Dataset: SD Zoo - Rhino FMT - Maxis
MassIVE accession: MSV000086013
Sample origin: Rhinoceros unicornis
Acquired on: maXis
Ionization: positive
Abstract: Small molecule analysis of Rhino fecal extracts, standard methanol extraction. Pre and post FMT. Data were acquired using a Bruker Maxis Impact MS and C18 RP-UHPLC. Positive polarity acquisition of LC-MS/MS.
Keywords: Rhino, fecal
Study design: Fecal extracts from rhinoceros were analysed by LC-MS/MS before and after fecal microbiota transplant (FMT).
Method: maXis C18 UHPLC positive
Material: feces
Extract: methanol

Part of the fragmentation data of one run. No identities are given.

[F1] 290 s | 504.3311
strong (>30%): 504.3326
medium (5-30%): 133.1005 187.1491
weak (<5%): 93.0704 121.1021 137.0944 139.0116 140.0691 159.1160 161.0986 161.1313 163.1111 171.1127 173.1331 213.1269 219.1343 231.1037 241.0840 249.1434 267.1614 271.1124 311.1505 386.2706 404.2898 405.2234 405.2941 501.3178 502.3266

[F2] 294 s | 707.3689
strong (>30%): 582.2802 707.3635
medium (5-30%): 107.0869 123.0419 123.0784 139.0124 209.1179 235.1291 255.1208 275.1944 290.1027 397.1691 439.1990 459.2281 564.2756 583.2880 584.2884 688.3989 689.3746 705.3245

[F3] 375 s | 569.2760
strong (>30%): 569.2762
medium (5-30%): 123.0418 207.0988 269.1375 325.1623 497.2936 509.3243 531.3051 541.2786 567.2601
weak (<5%): 121.0365 123.0810 137.0570 175.0280 187.1515 196.1014 197.0762 209.0816 209.1184 211.0957 211.1327 221.1222 237.1095 279.1675 493.2485 523.2353 542.2972 551.2616

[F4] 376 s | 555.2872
strong (>30%): 123.0405 137.0586 139.0060 142.9388 181.0825 193.0815 197.0769 209.0775 211.0967 232.7877 237.1088 277.1388 295.1522 311.1468 323.1412 423.2601 453.2291 467.2517 496.2815 526.2579 531.2950 553.3185

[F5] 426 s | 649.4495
strong (>30%): 649.4503
medium (5-30%): 123.0426 346.2406 351.1837
weak (<5%): 123.0808 147.0325 179.0740 197.0785 223.0946 237.1076 271.1118 281.1468 295.1447 309.1263 369.1875 397.1961 647.4474

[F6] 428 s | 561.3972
strong (>30%): 561.3989
medium (5-30%): 123.0431
weak (<5%): 135.0814 197.0780 209.0765 237.1096 283.1131 311.1868 467.3595 486.2585 506.2269

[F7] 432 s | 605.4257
strong (>30%): 605.4243
medium (5-30%): 123.0438 209.0775 237.1060 561.3404 603.3823
weak (<5%): 179.0680 181.0862 285.1236 295.1606 321.1968 323.1481 337.1980 343.2232 385.1920

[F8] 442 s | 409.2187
strong (>30%): 133.1011 147.1172 159.1146 179.0688 179.1050 181.0844 189.1709 191.0638 193.0831 195.1001 203.1439 209.0788 217.1582 218.1579 223.0933 237.1106 239.0894 351.1764 368.2694 407.3175 409.2236

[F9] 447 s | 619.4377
strong (>30%): 540.0049 619.4396
medium (5-30%): 331.9516 351.9632 393.9727 413.9807 415.9717 455.9870 475.9950 477.9895 558.0157
weak (<5%): 177.0849 246.9191 289.9456 309.9558 329.9620 333.9504 349.9684 353.9639 373.9689 395.9667 411.9874 457.9861 477.0027 493.9990 496.0013 541.0147 602.0299

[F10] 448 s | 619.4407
strong (>30%): 477.9913 540.0061 558.0159 619.4398
medium (5-30%): 125.9930 289.9442 331.9558 351.9642 373.9691 393.9731 413.9782 415.9697 455.9889 457.9807 475.9920 541.0123
weak (<5%): 186.9672 254.9283 269.9380 290.9232 292.9226 311.9454 329.9597 333.9502 352.9441 395.9588 411.9844 478.9809

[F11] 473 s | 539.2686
strong (>30%): 539.2679
medium (5-30%): 123.0424 195.1006
weak (<5%): 82.9435 135.0806 151.0816 163.0756 164.0802 179.0693 181.0859 193.0816 209.0774 235.0949 235.1346 237.1133 253.1416 265.1107 291.1557 293.1344 293.1692 295.1574 351.1812 367.1769 477.2812 480.2523 481.2538 537.2605

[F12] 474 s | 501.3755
strong (>30%): 501.3769
medium (5-30%): 123.0414 181.0862 237.1075 251.1269
weak (<5%): 123.0851 137.0561 164.0779 177.0864 179.0702 179.1044 193.0802 195.1001 197.0780 209.0785 211.0925 223.0954 255.1212 295.1540 309.1578 311.1548 369.1828 499.2428 499.3018 499.3648
